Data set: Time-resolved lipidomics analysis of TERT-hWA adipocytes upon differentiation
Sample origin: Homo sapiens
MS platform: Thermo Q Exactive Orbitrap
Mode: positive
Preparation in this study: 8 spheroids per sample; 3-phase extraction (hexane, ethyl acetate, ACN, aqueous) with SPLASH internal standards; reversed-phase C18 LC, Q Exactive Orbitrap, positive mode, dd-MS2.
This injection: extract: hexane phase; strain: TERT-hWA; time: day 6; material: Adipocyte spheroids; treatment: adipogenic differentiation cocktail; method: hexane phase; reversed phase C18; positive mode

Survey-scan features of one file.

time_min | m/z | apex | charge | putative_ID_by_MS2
19.38 | 846.7546 | 7.0e7 | 1 | TG 50:3, C53H96O6 [M+NH4]+
19.38 | 851.7094 | 2.0e7 | 1 | C53H96O6 [M+Na]+
19.38 | 867.6831 | 4.3e6 | 1 |
19.38 | 870.7539 | 3.7e6 | 1 |
19.38 | 930.8481 | 8.6e5 | 1 |
19.38 | 860.7685 | 5.8e5 | - |
19.38 | 950.8028 | 4.5e5 | 1 |
19.38 | 902.8160 | 4.4e5 | 1 |
19.42 | 874.7831 | 4.9e6 | 1 |
19.42 | 1130.8163 | 9.2e5 | 1 |
19.42 | 916.8334 | 4.8e5 | 1 |
19.42 | 846.8388 | 4.6e5 | 1 |
19.42 | 846.6872 | 3.6e5 | - |
19.51 | 922.7857 | 1.4e6 | - | TG 56:7, C59H100O6 [M+NH4]+
19.56 | 820.7394 | 1.1e8 | 1 | TG 48:2, C51H94O6 [M+NH4]+
19.56 | 825.6940 | 2.2e7 | 1 | C51H94O6 [M+Na]+
19.56 | 872.7696 | 9.4e6 | 1 |
19.56 | 849.7690 | 4.5e6 | 1 |
19.56 | 841.6678 | 4.3e6 | 1 |
19.56 | 904.8319 | 1.3e6 | 1 |
19.56 | 890.8170 | 7.3e5 | 1 |
19.56 | 549.4875 | 4.3e5 | 1 |
19.56 | 877.7983 | 3.8e5 | - |
19.56 | 884.7705 | 3.1e5 | 1 |
19.56 | 547.4721 | 2.9e5 | - |
19.56 | 936.8240 | 2.8e5 | 1 |
19.65 | 893.6986 | 6.1e5 | 1 |
19.69 | 794.7241 | 1.4e7 | 1 |
19.69 | 877.7258 | 2.1e6 | 1 |
19.74 | 799.6794 | 4.2e6 | 1 |
19.74 | 815.6536 | 8.1e5 | 1 |
19.83 | 768.7088 | 8.2e5 | 1 |
19.83 | 948.8024 | 5.5e5 | 1 |
19.83 | 773.6643 | 3.7e5 | 1 |
19.83 | 953.7581 | 2.9e5 | 1 |
19.92 | 860.7710 | 2.6e6 | 1 | TG 51:3, C54H98O6 [M+NH4]+
19.92 | 865.7264 | 1.3e6 | 1 | C54H98O6 [M+Na]+
19.92 | 881.7005 | 3.2e5 | 1 |
20.01 | 927.7424 | 5.3e5 | 1 |
20.10 | 834.7559 | 3.2e6 | 1 | TG 49:2, C52H96O6 [M+NH4]+
20.10 | 839.7112 | 1.8e6 | 1 |
20.10 | 903.7419 | 1.5e6 | 1 | C57H100O6 [M+Na]+
20.10 | 919.7165 | 4.9e5 | 1 |
20.10 | 855.6852 | 4.6e5 | 1 |
20.14 | 886.7868 | 4.8e5 | 1 | TG 53:4, C56H100O6 [M+NH4]+
20.14 | 429.2407 | 4.3e5 | - |
20.14 | 891.7420 | 2.9e5 | 1 |
20.19 | 950.8178 | 1.0e6 | 1 | TG 58:7, C61H104O6 [M+NH4]+
20.19 | 955.7734 | 6.0e5 | 1 | C61H104NaO6+
20.19 | 569.4339 | 3.4e5 | 1 |
20.23 | 808.7400 | 8.4e5 | 1 |
20.23 | 813.6954 | 4.3e5 | 1 |
20.28 | 702.8644 | 3.1e5 | - |
20.32 | 929.7574 | 1.5e6 | 1 | C59H102O6 [M+Na]+
20.32 | 945.7315 | 4.6e5 | 1 |
20.36 | 924.8018 | 3.6e6 | 1 | TG 56:6, C59H102O6 [M+NH4]+
20.41 | 879.7411 | 1.5e7 | 1 |
20.41 | 895.7150 | 3.3e6 | 1 |
20.41 | 874.6975 | 2.9e5 | 1 |
20.45 | 874.7861 | 4.5e7 | 1 |
20.45 | 902.8136 | 2.9e6 | 1 |
20.45 | 898.7855 | 2.6e6 | 1 |
20.45 | 958.8794 | 5.7e5 | 1 |
20.45 | 944.8646 | 2.8e5 | 1 |
20.45 | 930.8467 | 2.7e5 | 1 |
20.54 | 905.7565 | 1.5e6 | 1 |
20.59 | 848.7704 | 1.1e8 | 1 | TG 50:2, C53H98O6 [M+NH4]+
20.59 | 853.7252 | 2.0e7 | 1 | C53H98O6 [M+Na]+
20.59 | 900.8007 | 7.7e6 | 1 |
20.59 | 877.8004 | 3.6e6 | 1 |
20.59 | 869.6990 | 3.4e6 | 1 |
20.59 | 932.8635 | 1.2e6 | 1 |
20.59 | 921.7135 | 6.8e5 | 1 |
20.59 | 904.8276 | 6.6e5 | 1 |
20.59 | 918.8490 | 6.1e5 | 1 |
20.59 | 575.5036 | 3.2e5 | 1 |
20.63 | 848.6852 | 6.6e5 | 1 |
20.63 | 848.8375 | 4.5e5 | 1 |
20.63 | 912.8024 | 3.1e5 | 1 |
20.68 | 902.7416 | 6.7e5 | - |
20.68 | 843.8137 | 5.5e5 | 1 |
20.72 | 829.7991 | 9.6e7 | 1 |
20.72 | 834.7539 | 1.4e7 | 1 |
20.72 | 828.7927 | 6.2e6 | - |
20.72 | 857.8291 | 3.8e6 | 1 |
20.72 | 850.7290 | 1.9e6 | 1 |
20.72 | 913.8917 | 9.6e5 | 1 |
20.72 | 833.7481 | 8.9e5 | - |
20.72 | 570.5474 | 7.2e5 | 1 |
20.72 | 899.8764 | 5.2e5 | 1 |
20.72 | 885.8602 | 4.4e5 | 1 |
20.77 | 549.4878 | 3.2e5 | 1 |
20.81 | 822.7557 | 3.3e7 | 1 | TG 48:1, C51H96O6 [M+NH4]+
20.81 | 827.7106 | 7.4e6 | 1 | C51H96O6 [M+Na]+
20.81 | 906.8512 | 3.6e5 | 1 |
20.81 | 730.5840 | 3.0e5 | 1 |
20.86 | 843.6842 | 1.3e6 | 1 |
20.95 | 888.8018 | 2.3e6 | 1 | TG 53:3, C56H102O6 [M+NH4]+
20.95 | 952.8330 | 6.7e5 | 1 | TG 58:6, C61H106O6 [M+NH4]+
20.99 | 796.7399 | 2.7e6 | 1 | TG 46:0, C49H94O6 [M+NH4]+
20.99 | 801.6954 | 1.1e6 | 1 | C49H94NaO6+
20.99 | 893.7574 | 8.3e5 | 1 | C56H102O6 [M+Na]+
21.08 | 862.7866 | 3.0e6 | 1 | TG 51:2, C54H100O6 [M+NH4]+
21.08 | 926.8171 | 1.7e6 | 1 | TG 56:5, C59H104O6 [M+NH4]+
21.08 | 931.7733 | 9.1e5 | 1 |
21.13 | 867.7421 | 1.4e6 | 1 |
21.13 | 883.7164 | 3.5e5 | 1 |
21.30 | 837.7745 | 7.7e5 | 1 |
21.30 | 841.7269 | 6.2e5 | 1 |
21.44 | 902.8178 | 2.5e7 | 1 | TG 54:3, C57H104O6 [M+NH4]+
21.44 | 907.7728 | 9.7e6 | 1 | C57H104NaO6+
21.44 | 923.7467 | 2.1e6 | 1 |
21.44 | 930.8478 | 1.2e6 | 1 |
21.44 | 986.9120 | 2.9e5 | 1 |
21.48 | 933.7885 | 4.1e5 | 1 |
21.53 | 928.8325 | 1.2e6 | 1 | TG 56:4, C59H106O6 [M+NH4]+
21.53 | 810.7547 | 3.5e5 | 1 |
21.61 | 876.8026 | 4.2e7 | 1 | TG 52:2, C55H102O6 [M+NH4]+
21.61 | 881.7572 | 1.4e7 | 1 | C55H102O6 [M+Na]+
21.61 | 897.7311 | 2.8e6 | 1 |
21.61 | 960.8953 | 4.7e5 | 1 |
21.61 | 949.7453 | 3.2e5 | 1 |
21.61 | 932.8589 | 3.2e5 | 1 |
21.79 | 954.8487 | 5.7e5 | 1 | TG 58:5, C61H108O6 [M+NH4]+
21.84 | 850.7871 | 2.2e7 | 1 |
21.84 | 855.7420 | 8.6e6 | 1 |
21.84 | 871.7161 | 1.8e6 | 1 |
21.84 | 934.8798 | 2.8e5 | 1 |
21.88 | 916.8336 | 6.2e5 | 1 | TG 55:3, C58H106O6 [M+NH4]+
22.10 | 824.7715 | 3.2e6 | 1 |
22.10 | 829.7271 | 1.7e6 | 1 |
22.10 | 890.8180 | 9.9e5 | 1 | TG 53:2, C56H104O6 [M+NH4]+
22.10 | 845.7011 | 3.6e5 | 1 |
22.15 | 895.7737 | 5.2e5 | 1 |
22.32 | 255.0590 | 3.0e5 | - |
22.37 | 930.8496 | 1.9e6 | 1 |
22.37 | 935.8052 | 1.0e6 | 1 |
22.37 | 864.8027 | 6.0e5 | 1 | TG 51:1, C54H102O6 [M+NH4]+
22.37 | 429.2409 | 4.5e5 | - |
22.37 | 569.4341 | 4.0e5 | 1 |
22.37 | 869.7580 | 3.1e5 | 1 |
22.50 | 956.8652 | 3.9e5 | 1 | TG 58:4, C61H110O6 [M+NH4]+
22.50 | 692.8357 | 3.1e5 | - |
22.55 | 566.8895 | 6.6e5 | - |
22.55 | 634.8770 | 4.5e5 | - |
22.59 | 430.9144 | 1.5e6 | 1 |
22.59 | 371.3160 | 9.0e5 | 1 | C22H43O4+
22.59 | 419.3162 | 7.6e5 | 1 | C26H43O4+
22.59 | 361.2225 | 4.4e5 | 1 | Tributyl citrate, C18H32O7 [M+H]+
22.59 | 624.8483 | 3.7e5 | - |
22.59 | 284.9104 | 3.2e5 | - |
22.59 | 703.7098 | 2.9e5 | 1 |
22.64 | 369.3522 | 9.3e7 | 1 | C27H45+
22.64 | 675.6787 | 1.9e7 | 1 |
22.64 | 391.2848 | 1.2e7 | 1 |
22.64 | 904.8337 | 8.0e6 | 1 | TG 54:2, C57H106O6 [M+NH4]+
22.64 | 680.6340 | 2.3e6 | 1 |
22.64 | 1026.9969 | 1.8e6 | 1 |
22.64 | 674.6725 | 1.3e6 | - |
22.64 | 352.8979 | 8.3e5 | - |
22.64 | 386.3784 | 7.2e5 | 1 |
22.64 | 354.2854 | 6.0e5 | - |
22.64 | 257.2267 | 3.2e5 | - |
22.64 | 410.8568 | 3.1e5 | - |
22.64 | 838.7867 | 3.0e5 | 1 |
22.64 | 422.8823 | 2.8e5 | - |
22.64 | 478.8446 | 2.7e5 | - |
22.64 | 380.3376 | 2.7e5 | - |
22.68 | 283.2635 | 5.3e5 | 1 | C18H35O2+
22.68 | 556.8608 | 5.1e5 | - |
22.68 | 388.3427 | 3.7e5 | 1 |
22.72 | 909.7890 | 1.3e6 | 1 | C57H106O6 [M+Na]+
22.72 | 498.9020 | 9.7e5 | 1 |
22.72 | 378.2491 | 4.0e5 | 1 |
22.72 | 447.3474 | 3.0e5 | 1 |
22.86 | 878.8183 | 4.0e6 | 1 | TG 52:1, C55H104O6 [M+NH4]+
22.90 | 883.7736 | 1.4e6 | 1 | C55H104O6 [M+Na]+
23.13 | 852.8027 | 8.0e5 | 1 |
23.13 | 857.7580 | 4.2e5 | 1 |
23.22 | 958.8812 | 6.0e5 | 1 | TG 58:3, C61H112O6 [M+NH4]+
23.22 | 963.8368 | 3.1e5 | 1 | C61H112NaO6+
23.59 | 932.8655 | 4.8e5 | 1 | TG 56:2, C59H110O6 [M+NH4]+
23.81 | 569.4341 | 5.0e5 | 1 |
23.85 | 906.8520 | 3.9e5 | 1 | TG 54:1, C57H108O6 [M+NH4]+
25.31 | 429.2409 | 4.5e5 | - |
26.91 | 545.3401 | 4.1e5 | - |
27.08 | 297.2425 | 3.1e5 | - |
27.13 | 550.5113 | 3.8e5 | 1 |
27.22 | 512.4166 | 3.2e5 | - | C26H58NO8+
27.26 | 548.5047 | 4.3e6 | 1 |
27.26 | 286.9585 | 1.5e6 | - |
27.26 | 271.1461 | 4.4e5 | - |
27.26 | 267.1958 | 3.0e5 | - |
27.30 | 313.1437 | 3.2e6 | - | C19H20O4 [M+H]+
27.30 | 304.2486 | 7.5e5 | - | C16H34NO4+
27.30 | 287.2220 | 4.4e5 | - |
27.35 | 284.9615 | 1.5e6 | - | C6H12Cl3O4P [M+H]+
27.35 | 280.1628 | 1.3e6 | - |
27.35 | 275.2585 | 2.9e5 | - |
27.39 | 328.0118 | 3.3e5 | - |
